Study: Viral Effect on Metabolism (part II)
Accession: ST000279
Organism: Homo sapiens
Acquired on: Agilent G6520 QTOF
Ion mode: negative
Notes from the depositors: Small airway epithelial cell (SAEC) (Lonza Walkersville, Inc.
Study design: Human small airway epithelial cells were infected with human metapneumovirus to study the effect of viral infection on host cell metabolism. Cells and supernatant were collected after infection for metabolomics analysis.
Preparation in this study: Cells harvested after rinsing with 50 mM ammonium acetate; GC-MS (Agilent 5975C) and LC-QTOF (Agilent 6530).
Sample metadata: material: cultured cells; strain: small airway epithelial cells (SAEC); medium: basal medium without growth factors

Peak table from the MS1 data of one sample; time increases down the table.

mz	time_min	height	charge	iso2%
265.147	6.40	1.6e3	-	-
311.170	6.40	1.6e3	1	-
176.983	6.40	1.5e3	-	-
220.065	6.42	1.3e3	-	-
262.072	6.42	1.2e3	-	-
365.110	6.42	1.1e3	-	-
293.179	6.42	1.0e3	-	-
334.140	6.42	9.5e2	-	-
312.990	6.44	8.0e2	-	-
984.997	6.45	1.5e3	-	-
365.264	6.45	1.4e3	-	-
882.998	6.45	1.3e3	-	-
867.002	6.45	1.2e3	-	-
279.230	6.45	1.1e3	-	-
339.198	6.45	1.1e3	-	-
291.098	6.45	1.1e3	-	-
231.083	6.45	9.8e2	-	-
228.202	6.45	9.6e2	-	-
156.948	6.45	9.3e2	-	-
116.072	6.45	8.6e2	-	-
255.376	6.45	8.6e2	-	-
316.060	6.45	8.1e2	-	-
261.057	6.47	1.7e3	-	-
325.184	6.47	1.7e3	-	-
202.054	6.47	1.6e3	-	-
208.934	6.47	1.4e3	-	-
351.094	6.47	1.1e3	-	-
311.168	6.49	1.7e3	-	-
386.819	6.49	8.7e2	-	-
235.045	6.49	8.0e2	-	-
116.996	6.50	9.0e2	-	-
125.010	6.52	1.3e3	-	-
271.016	6.54	8.7e2	-	-
187.098	6.54	7.9e2	-	-
447.271	6.55	1.2e3	-	-
265.025	6.55	1.2e3	-	-
480.971	6.55	1.1e3	-	-
234.046	6.57	1.1e3	-	-
194.059	6.59	9.9e2	-	-
186.973	6.59	9.5e2	-	-
607.381	6.59	8.6e2	-	-
372.107	6.60	1.2e3	-	-
289.076	6.60	1.0e3	-	-
366.050	6.60	8.9e2	-	-
194.938	6.62	1.6e3	-	-
257.054	6.62	1.1e3	-	-
137.025	6.64	9.8e2	-	-
301.073	6.64	9.2e2	-	-
352.040	6.65	1.5e3	-	-
269.245	6.65	1.4e3	-	-
263.101	6.65	9.2e2	-	-
366.053	6.67	1.1e3	-	-
262.076	6.67	9.1e2	-	-
270.207	6.69	1.6e3	-	-
257.050	6.69	1.1e3	-	-
265.029	6.70	1.0e3	-	-
254.139	6.70	8.2e2	-	-
244.987	6.70	7.9e2	-	-
188.940	6.72	1.5e3	-	-
233.002	6.72	1.3e3	-	-
183.007	6.72	1.3e3	-	-
156.951	6.72	1.0e3	-	-
461.291	6.72	8.6e2	-	-
344.984	6.74	1.4e3	-	-
194.985	6.74	1.1e3	-	-
433.291	6.75	1.4e3	-	-
354.853	6.75	1.1e3	-	-
194.906	6.79	1.1e3	-	-
291.100	6.79	1.0e3	-	-
318.150	6.79	7.9e2	-	-
325.023	6.80	1.4e3	-	-
161.011	6.80	8.3e2	-	-
286.046	6.80	8.2e2	-	-
239.056	6.80	8.1e2	-	-
205.053	6.82	1.7e3	-	-
132.996	6.82	1.0e3	-	-
152.036	6.82	9.1e2	-	-
307.013	6.82	8.3e2	-	-
244.983	6.82	7.9e2	-	-
194.056	6.84	1.2e3	-	-
134.973	6.84	9.1e2	-	-
390.811	6.84	7.9e2	-	-
186.975	6.85	9.0e2	-	-
944.934	6.85	8.6e2	-	-
289.072	6.85	8.1e2	-	-
174.956	6.87	1.3e3	-	-
231.087	6.87	1.1e3	-	-
341.022	6.87	8.1e2	-	-
165.022	6.89	1.0e3	-	-
235.000	6.89	9.0e2	-	-
257.046	6.90	1.2e3	-	-
279.232	6.90	9.4e2	-	-
325.019	6.92	1.7e3	-	-
194.987	6.92	1.3e3	-	-
339.197	6.92	9.7e2	-	-
984.989	6.92	8.8e2	-	-
127.003	6.95	1.2e3	-	-
307.016	6.95	8.4e2	-	-
286.913	6.95	8.4e2	-	-
248.052	6.97	1.3e3	-	-
345.086	6.97	1.1e3	-	-
344.987	6.97	1.1e3	-	-
194.984	6.97	8.7e2	-	-
269.045	6.99	1.3e3	-	-
208.935	6.99	1.3e3	-	-
287.099	6.99	1.1e3	-	-
155.947	6.99	1.0e3	-	-
112.986	6.99	9.3e2	-	-
186.972	6.99	8.3e2	-	-
116.074	7.00	1.3e3	-	-
985.003	7.00	8.8e2	-	-
381.088	7.02	1.5e3	-	-
339.033	7.02	1.3e3	1	-
145.018	7.02	1.1e3	-	-
131.071	7.02	9.7e2	-	-
386.814	7.02	9.2e2	-	-
691.972	7.02	8.3e2	-	-
242.218	7.02	7.9e2	-	-
204.913	7.04	1.2e3	-	-
327.013	7.04	9.4e2	-	-
119.977	7.04	9.0e2	-	-
129.055	7.05	1.1e3	-	-
318.146	7.05	9.5e2	-	-
274.056	7.07	1.7e3	-	-
265.027	7.07	1.0e3	-	-
263.045	7.10	1.9e3	-	-
244.986	7.10	1.1e3	-	-
882.997	7.10	1.0e3	-	-
194.905	7.12	1.5e3	-	-
210.923	7.12	1.1e3	-	-
407.277	7.12	7.8e2	-	-
225.080	7.14	2.0e3	-	-
255.026	7.14	1.9e3	-	-
311.171	7.14	9.8e2	-	-
234.048	7.15	1.3e3	-	-
194.936	7.17	1.6e3	-	-
394.977	7.17	1.2e3	-	-
984.995	7.17	9.5e2	-	-
239.053	7.17	8.1e2	-	-
286.049	7.17	7.9e2	-	-
215.036	7.19	1.7e3	-	-
419.240	7.19	8.3e2	-	-
155.971	7.20	1.6e3	-	-
186.974	7.20	8.3e2	-	-
448.258	7.20	7.8e2	-	-
258.921	7.22	1.1e3	-	-
345.088	7.22	1.1e3	-	-
212.074	7.22	8.3e2	-	-
264.157	7.24	1.4e3	-	-
139.999	7.24	9.7e2	-	-
244.183	7.24	9.6e2	-	-
341.029	7.24	8.3e2	-	-
269.247	7.25	1.1e3	-	-
138.018	7.25	1.0e3	-	-
255.028	7.27	2.0e3	-	-
249.973	7.27	8.0e2	-	-
116.999	7.29	1.1e3	-	-
183.006	7.30	1.4e3	-	-
241.073	7.30	8.1e2	-	-
307.017	7.30	7.9e2	-	-
194.986	7.32	1.3e3	-	-
351.092	7.32	1.1e3	-	-
530.965	7.34	1.1e3	-	-
210.921	7.34	9.7e2	-	-
132.999	7.34	9.0e2	-	-
269.043	7.35	1.2e3	-	-
341.024	7.35	1.0e3	-	-
339.032	7.37	1.5e3	-	-
327.011	7.37	9.2e2	-	-
365.109	7.37	9.2e2	-	-
248.052	7.40	1.2e3	-	-
254.139	7.40	9.2e2	-	-
605.992	7.40	9.1e2	-	-
204.911	7.42	1.0e3	-	-
262.071	7.45	1.2e3	-	-
882.990	7.45	1.1e3	-	-
341.028	7.45	7.9e2	-	-
444.971	7.47	1.9e3	-	-
263.042	7.47	1.5e3	-	-
307.012	7.47	8.7e2	-	-
132.936	7.50	1.3e3	-	-
256.034	7.50	1.2e3	-	-
327.015	7.50	9.4e2	-	-
419.239	7.50	9.3e2	-	-
134.973	7.50	8.5e2	-	-
271.016	7.50	7.9e2	-	-
132.995	7.52	9.1e2	-	-
286.909	7.52	8.0e2	-	-
261.057	7.54	1.8e3	-	-
499.970	7.54	9.2e2	-	-
250.144	7.55	9.3e2	-	-
448.263	7.55	7.8e2	-	-
352.853	7.57	9.0e2	-	-
210.918	7.57	7.9e2	-	-
881.022	7.59	1.2e3	-	-
263.045	7.59	1.1e3	-	-
119.135	7.60	1.4e3	-	-
194.938	7.60	1.3e3	-	-
292.987	7.60	1.0e3	-	-
290.991	7.60	8.4e2	-	-
